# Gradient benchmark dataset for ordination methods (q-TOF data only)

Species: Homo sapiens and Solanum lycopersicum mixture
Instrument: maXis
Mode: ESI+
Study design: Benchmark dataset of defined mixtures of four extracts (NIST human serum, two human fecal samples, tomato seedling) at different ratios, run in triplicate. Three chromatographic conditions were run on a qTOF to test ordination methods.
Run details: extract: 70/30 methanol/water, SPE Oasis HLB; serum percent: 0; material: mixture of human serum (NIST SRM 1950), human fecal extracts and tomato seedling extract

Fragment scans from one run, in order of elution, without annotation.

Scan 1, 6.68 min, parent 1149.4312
(341.2834,0.11), (357.2813,0.10), (359.2938,1.00),
(360.2984,0.29), (399.2866,1.00), (400.2902,0.15),
(755.5289,0.31), (756.5291,0.16), (773.5350,0.19),
(774.5373,0.10)

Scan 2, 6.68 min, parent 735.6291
(135.1158,0.14), (149.1322,0.21), (163.1504,0.14),
(195.1387,0.17), (249.1850,0.15), (263.2021,0.13),
(323.2737,0.27), (341.2837,0.22), (359.2942,1.00),
(360.2961,0.23)

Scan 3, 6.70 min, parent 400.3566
(93.0695,0.40), (107.0839,0.50), (109.1003,0.65),
(121.1010,0.96), (135.1173,1.00), (149.1314,0.96),
(161.1322,0.54), (163.1468,0.56), (323.2730,0.67),
(359.2936,0.64)

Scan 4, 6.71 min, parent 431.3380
(133.1008,0.40), (173.1327,0.43), (187.1474,0.49),
(281.2267,0.36), (299.2362,1.00), (384.3233,0.39),
(395.2939,0.51), (401.3549,0.38), (413.3047,0.45),
(429.3142,0.36)

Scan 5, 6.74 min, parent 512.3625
(135.1166,0.27), (149.1322,0.30), (154.0493,0.22),
(163.1478,0.21), (177.1271,0.34), (236.0919,0.43),
(323.2736,0.44), (341.2836,0.60), (494.3258,1.00),
(495.3303,0.31)

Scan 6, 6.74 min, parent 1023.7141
(323.2740,0.05), (341.2841,0.19), (342.2873,0.05),
(494.3257,1.00), (495.3288,0.30), (496.3325,0.05),
(512.3362,0.54), (513.3395,0.18)

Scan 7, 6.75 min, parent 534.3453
(104.1083,0.44), (107.0856,0.17), (184.0713,1.00),
(187.1530,0.23), (372.2594,0.18), (475.3343,0.24),
(494.3315,0.24), (506.2932,0.24), (516.3096,0.48),
(532.3647,0.20)

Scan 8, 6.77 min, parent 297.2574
(95.0830,0.29), (105.0686,0.47), (107.0846,0.18),
(119.0828,0.36), (121.1008,0.27), (131.0838,0.18),
(135.1145,0.20), (145.1011,0.24), (147.1154,1.00),
(165.1278,0.21)

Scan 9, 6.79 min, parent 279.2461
(91.0545,0.33), (93.0690,0.38), (95.0848,1.00),
(105.0677,0.71), (107.0859,0.84), (109.0997,0.73),
(119.0849,0.56), (121.1000,0.32), (131.0848,0.46),
(147.1166,0.65)

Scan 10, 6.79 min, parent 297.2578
(91.0517,0.23), (95.0862,0.43), (105.0696,0.52),
(107.0848,0.32), (119.0839,0.35), (121.1005,0.31),
(131.0861,0.19), (145.1003,0.26), (147.1163,1.00),
(165.1249,0.20)

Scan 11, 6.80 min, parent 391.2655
(130.9994,0.37), (142.9986,0.35), (185.0123,0.33),
(225.0427,1.00), (267.0662,0.38), (269.0686,0.34),
(285.0775,0.51), (299.0617,0.43), (331.2252,0.81),
(351.1573,0.63)

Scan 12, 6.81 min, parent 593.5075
(95.0850,0.14), (109.0996,0.13), (133.1010,0.14),
(147.1167,0.20), (173.1324,0.12), (177.1619,0.10),
(243.2097,0.12), (261.2186,0.10), (279.2324,1.00),
(280.2361,0.21)
